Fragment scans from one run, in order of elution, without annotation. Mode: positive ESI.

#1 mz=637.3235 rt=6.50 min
109.102  2, 121.104  2, 123.081  3, 125.097  3, 133.102  3, 151.075  3,
153.095  2, 155.105  3, 165.090  3, 189.114  3, 193.086  3, 211.096  6,
223.095  5, 224.130  2, 227.127  6, 239.129  4, 251.124  3, 419.241  3,
423.198  3, 437.214  7, 449.218  11, 450.215  3, 451.272  3, 463.236  4,
617.397  2, 634.360  13, 635.375  34, 637.323  100

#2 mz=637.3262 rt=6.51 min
121.102  3, 123.081  5, 141.089  3, 151.111  3, 155.108  3, 165.092  3,
171.107  3, 195.100  4, 211.098  3, 237.112  3, 253.143  5, 335.184  7,
353.198  4, 357.282  3, 377.192  4, 419.242  4, 423.205  7, 435.268  3,
437.213  3, 439.226  4, 447.238  3, 447.274  3, 449.213  13, 463.234  4,
464.242  4, 634.370  14, 635.375  44, 637.328  100

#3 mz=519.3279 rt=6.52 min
95.088  3, 123.081  3, 125.097  8, 135.116  3, 155.110  3, 184.074  5,
193.119  4, 235.129  3, 279.159  3, 333.202  6, 335.188  4, 347.214  3,
361.202  4, 363.219  3, 405.220  4, 417.225  3, 419.239  3, 431.261  3,
449.257  8, 499.307  3, 501.321  4, 503.306  4, 516.272  3, 516.311  5,
517.285  38, 517.315  52, 517.390  12, 519.331  100

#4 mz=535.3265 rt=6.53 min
105.071  6, 123.082  5, 125.097  7, 131.085  6, 133.103  11, 139.113  8,
149.101  6, 157.102  6, 159.117  6, 161.132  6, 171.100  7, 193.123  5,
227.127  5, 249.112  6, 249.151  6, 251.127  6, 275.128  16, 275.201  7,
347.215  6, 417.221  7, 419.241  8, 431.246  8, 517.326  7, 532.296  12,
532.343  9, 532.376  10, 533.314  96, 535.324  100

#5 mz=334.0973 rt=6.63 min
105.034  50, 106.038  7, 149.060  100, 150.064  11, 160.991  4, 179.003  7,
197.013  6

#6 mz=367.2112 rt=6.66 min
93.069  9, 105.071  8, 107.087  15, 109.101  11, 125.097  7, 133.098  13,
145.101  6, 149.100  5, 151.113  5, 163.114  6, 163.144  5, 181.161  5,
207.095  6, 227.056  5, 229.079  5, 229.160  5, 249.145  6, 365.232  17,
367.211  100

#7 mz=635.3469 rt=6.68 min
81.071  2, 125.060  3, 125.097  3, 151.113  2, 153.089  2, 155.105  3,
163.113  2, 171.107  2, 189.112  2, 227.129  6, 249.111  16, 249.148  3,
251.124  2, 333.168  2, 337.105  2, 387.233  2, 409.221  10, 417.225  3,
447.240  9, 448.241  3, 449.247  2, 451.234  2, 475.232  7, 476.239  2,
519.291  2, 632.354  6, 633.367  24, 635.346  100

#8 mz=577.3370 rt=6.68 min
95.086  5, 107.088  10, 109.103  7, 121.103  6, 125.098  16, 135.118  6,
147.116  6, 149.096  6, 151.113  8, 159.118  6, 171.101  12, 189.115  7,
193.119  6, 195.099  6, 227.131  12, 245.141  18, 265.145  6, 333.169  7,
337.200  10, 361.199  14, 393.225  6, 401.227  9, 419.243  10, 461.256  7,
561.342  6, 574.309  13, 575.321  84, 577.339  100

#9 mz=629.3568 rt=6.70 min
97.100  9, 125.097  35, 133.102  16, 149.098  9, 151.112  29, 152.116  10,
169.125  11, 171.102  32, 179.108  9, 189.113  21, 197.118  11, 227.128  100,
228.131  11, 245.140  11, 253.144  56, 331.190  11, 333.206  9, 397.225  24,
405.230  18, 415.230  12, 423.240  54, 424.248  16, 441.247  23, 575.328  11,
593.336  12, 611.346  17, 626.355  28, 627.358  50

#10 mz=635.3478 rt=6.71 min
97.068  4, 123.081  3, 125.097  5, 133.102  3, 153.091  4, 163.111  4,
171.104  4, 193.121  4, 209.120  4, 227.129  7, 249.111  14, 250.113  3,
251.127  5, 253.144  3, 337.106  4, 365.178  3, 391.210  4, 393.224  3,
409.223  7, 425.255  3, 447.241  8, 475.235  5, 519.300  4, 593.283  4,
632.344  10, 632.386  9, 633.359  47, 635.347  100

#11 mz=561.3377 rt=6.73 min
109.102  8, 125.097  15, 153.092  6, 155.103  5, 165.127  4, 171.103  18,
189.113  10, 201.150  4, 227.129  47, 228.133  6, 245.140  23, 279.195  4,
315.218  6, 345.207  6, 373.218  7, 403.250  5, 419.240  5, 445.258  8,
447.274  13, 503.294  4, 505.314  9, 541.333  6, 543.329  5, 544.327  4,
545.322  4, 558.326  5, 559.326  61, 561.340  100

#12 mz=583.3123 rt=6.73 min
125.098  7, 137.097  5, 171.102  8, 189.114  4, 227.128  11, 423.238  13,
424.240  8, 439.232  18, 440.236  4, 455.227  6, 456.227  4, 467.225  6,
580.354  21, 581.335  100, 583.320  46

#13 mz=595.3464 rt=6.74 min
121.100  3, 125.095  3, 171.106  3, 183.103  3, 191.112  3, 209.115  9,
211.094  7, 227.129  3, 245.143  3, 275.128  4, 365.195  3, 377.197  3,
379.213  4, 395.206  3, 407.240  9, 408.246  4, 409.225  5, 425.217  3,
435.238  7, 437.217  5, 441.211  5, 455.230  8, 471.196  3, 575.329  4,
592.319  11, 592.369  11, 593.333  55, 595.348  100

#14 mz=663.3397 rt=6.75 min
125.097  2, 135.082  1, 135.117  1, 137.097  1, 155.108  1, 163.112  1,
171.102  2, 189.117  1, 209.115  1, 211.095  4, 227.128  5, 228.130  1,
245.142  1, 249.112  17, 249.148  1, 250.115  2, 267.122  1, 349.202  1,
415.234  1, 437.217  9, 438.219  2, 453.249  1, 475.232  17, 476.235  4,
477.243  1, 660.389  2, 661.396  6, 663.340  100

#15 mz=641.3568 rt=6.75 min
97.102  6, 125.097  18, 135.118  8, 153.092  8, 163.112  21, 171.102  25,
181.122  9, 189.112  18, 209.118  26, 227.129  100, 228.132  13, 245.139  10,
379.209  4, 397.224  42, 398.226  11, 415.235  26, 416.241  4, 435.241  5,
453.250  35, 454.252  9, 593.303  4, 623.344  10, 624.344  6, 638.367  8,
639.339  26, 641.358  12

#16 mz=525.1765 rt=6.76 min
93.070  2, 95.087  1, 107.084  2, 109.065  1, 109.103  2, 121.102  2,
125.097  2, 133.102  2, 135.082  1, 137.098  2, 155.107  2, 163.108  1,
165.089  1, 181.122  1, 185.134  1, 203.146  1, 227.132  1, 249.189  1,
293.136  2, 293.208  1, 307.189  1, 333.094  2, 471.347  1, 522.283  2,
522.322  4, 522.346  4, 523.325  16, 525.175  100

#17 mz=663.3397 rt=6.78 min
107.085  1, 125.095  3, 143.106  1, 145.100  2, 163.113  1, 165.091  1,
171.104  4, 189.114  2, 195.101  1, 209.117  1, 211.096  4, 227.129  7,
245.140  1, 249.112  18, 250.115  2, 251.126  2, 289.142  1, 435.270  1,
437.217  12, 438.215  4, 455.261  1, 475.234  23, 476.236  5, 477.248  1,
489.271  1, 660.367  3, 661.398  11, 663.339  100

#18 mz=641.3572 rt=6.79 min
107.086  14, 121.066  13, 125.097  31, 134.061  21, 135.116  12, 152.072  22,
163.112  33, 171.102  30, 181.124  14, 189.114  29, 209.117  41, 227.129  100,
228.131  14, 245.144  14, 283.151  9, 379.210  10, 397.225  40, 398.230  11,
413.219  10, 415.231  25, 416.241  10, 439.237  9, 451.201  16, 453.250  30,
454.255  15, 623.348  17, 638.358  42, 639.360  88

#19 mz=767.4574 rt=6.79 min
125.098  2, 140.069  2, 155.105  2, 211.097  2, 227.128  5, 231.133  1,
293.213  1, 353.196  2, 353.234  3, 435.230  2, 437.218  5, 438.221  3,
451.251  1, 455.235  2, 561.341  2, 577.335  3, 579.354  12, 580.358  2,
581.362  2, 583.310  1, 749.434  2, 749.489  1, 750.453  1, 751.452  2,
763.422  3, 764.427  8, 765.433  28, 767.458  100

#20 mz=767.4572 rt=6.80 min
95.088  1, 125.096  3, 155.108  2, 171.102  3, 177.034  2, 189.114  3,
209.115  2, 211.093  3, 227.129  8, 245.135  2, 277.220  2, 353.240  3,
401.234  1, 415.243  2, 423.194  2, 437.219  7, 437.259  2, 455.226  2,
519.333  2, 551.324  1, 579.354  9, 580.343  3, 747.446  1, 749.421  1,
763.442  2, 764.435  8, 765.437  25, 767.462  100

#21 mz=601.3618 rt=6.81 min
97.101  14, 107.086  6, 123.118  14, 125.097  36, 133.100  10, 139.077  7,
153.090  13, 169.123  16, 171.103  51, 187.133  8, 189.112  33, 213.112  10,
227.128  100, 228.133  19, 245.138  11, 395.246  11, 397.224  39, 398.228  7,
401.226  10, 413.254  65, 414.260  12, 415.234  37, 416.239  7, 429.248  7,
583.350  20, 584.352  12, 598.334  21, 599.341  25

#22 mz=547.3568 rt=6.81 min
107.086  1, 109.102  2, 123.081  2, 125.096  5, 133.103  1, 135.081  2,
157.090  1, 161.095  1, 171.104  2, 227.130  2, 281.168  1, 331.189  1,
335.185  2, 345.203  1, 361.198  1, 363.218  2, 433.218  2, 433.260  2,
435.274  2, 447.279  2, 544.339  3, 545.346  32, 547.353  100

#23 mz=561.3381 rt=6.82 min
125.096  9, 147.118  4, 153.090  5, 159.116  4, 171.101  6, 175.110  4,
189.114  6, 201.146  4, 213.112  4, 227.129  15, 245.139  11, 247.132  4,
249.113  4, 291.156  4, 345.204  4, 363.216  6, 401.230  4, 405.226  4,
419.245  7, 421.261  6, 445.258  10, 447.270  5, 503.302  9, 505.322  8,
543.337  4, 558.313  9, 559.327  62, 561.340  100

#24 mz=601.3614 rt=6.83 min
107.087  13, 121.101  10, 123.118  9, 125.097  43, 133.102  9, 153.092  10,
155.106  8, 157.085  11, 169.124  11, 171.102  55, 189.113  15, 213.114  22,
227.129  100, 228.133  17, 245.139  15, 383.207  15, 397.223  32, 413.254  26,
414.255  9, 415.235  26, 429.253  8, 456.235  8, 583.352  25, 584.349  10,
585.334  9, 598.332  27, 599.346  35, 601.365  43

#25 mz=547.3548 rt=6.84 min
93.071  2, 125.098  4, 135.079  2, 139.075  2, 143.108  2, 163.111  2,
199.134  2, 245.139  4, 250.049  2, 333.208  2, 429.260  2, 433.256  2,
435.274  3, 487.308  2, 527.344  2, 529.343  2, 531.292  2, 544.336  6,
545.178  2, 545.347  43, 547.355  100

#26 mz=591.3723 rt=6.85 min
81.070  3, 99.080  3, 121.103  3, 123.083  3, 125.097  6, 149.131  4,
165.091  4, 171.100  3, 179.107  3, 189.113  4, 209.116  6, 227.127  6,
275.126  8, 283.020  6, 313.275  7, 337.164  3, 349.200  4, 377.196  3,
391.212  3, 401.230  14, 402.237  4, 421.221  4, 575.328  5, 588.320  6,
588.367  7, 588.462  4, 589.340  43, 591.373  100

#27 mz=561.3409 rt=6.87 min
95.086  4, 97.102  4, 107.086  5, 111.081  4, 125.095  7, 135.117  4,
143.109  4, 163.114  5, 171.101  5, 227.128  13, 233.118  5, 245.138  11,
249.108  4, 321.171  5, 349.199  4, 361.206  4, 419.239  4, 421.264  7,
445.258  7, 447.276  6, 503.300  6, 504.308  4, 505.320  4, 558.314  7,
558.343  6, 558.412  4, 559.327  58, 561.340  100

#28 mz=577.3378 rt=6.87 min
123.081  7, 125.095  19, 151.076  6, 171.105  6, 193.121  7, 195.104  6,
227.127  13, 245.139  6, 267.124  6, 275.126  10, 277.177  8, 313.275  6,
314.279  13, 319.185  9, 331.193  6, 335.185  8, 361.199  10, 362.207  7,
363.217  8, 391.211  9, 405.225  10, 419.242  10, 437.257  6, 519.291  7,
559.329  7, 574.339  17, 575.325  89, 577.338  100

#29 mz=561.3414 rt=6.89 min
81.070  5, 95.086  4, 99.080  4, 109.102  5, 111.082  5, 121.103  6,
125.096  16, 153.091  7, 163.110  4, 171.103  6, 189.112  4, 193.120  4,
213.112  7, 227.128  24, 245.140  10, 335.181  4, 347.225  3, 353.197  5,
417.219  4, 445.265  4, 447.276  9, 448.270  4, 455.225  5, 503.302  6,
505.311  7, 558.329  5, 559.327  47, 561.342  100

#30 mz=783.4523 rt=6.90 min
125.098  5, 135.082  3, 165.092  3, 167.109  3, 171.104  6, 189.117  4,
209.123  4, 209.155  3, 211.093  3, 227.128  16, 291.197  4, 313.272  3,
367.210  7, 369.226  6, 395.206  3, 407.240  3, 437.210  7, 593.306  4,
595.307  5, 595.344  3, 596.355  3, 763.424  4, 765.461  4, 779.420  6,
779.468  5, 780.447  20, 781.447  77, 783.451  100

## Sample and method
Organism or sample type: Homo sapiens
Instrument: maXis
Preparation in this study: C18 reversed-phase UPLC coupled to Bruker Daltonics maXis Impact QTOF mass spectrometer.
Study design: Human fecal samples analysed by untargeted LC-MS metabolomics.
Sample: material: feces; method: C18 reversed-phase UPLC, Bruker maXis Impact QTOF
Title: ONR - Human- QTOF
Keywords: human, fecal
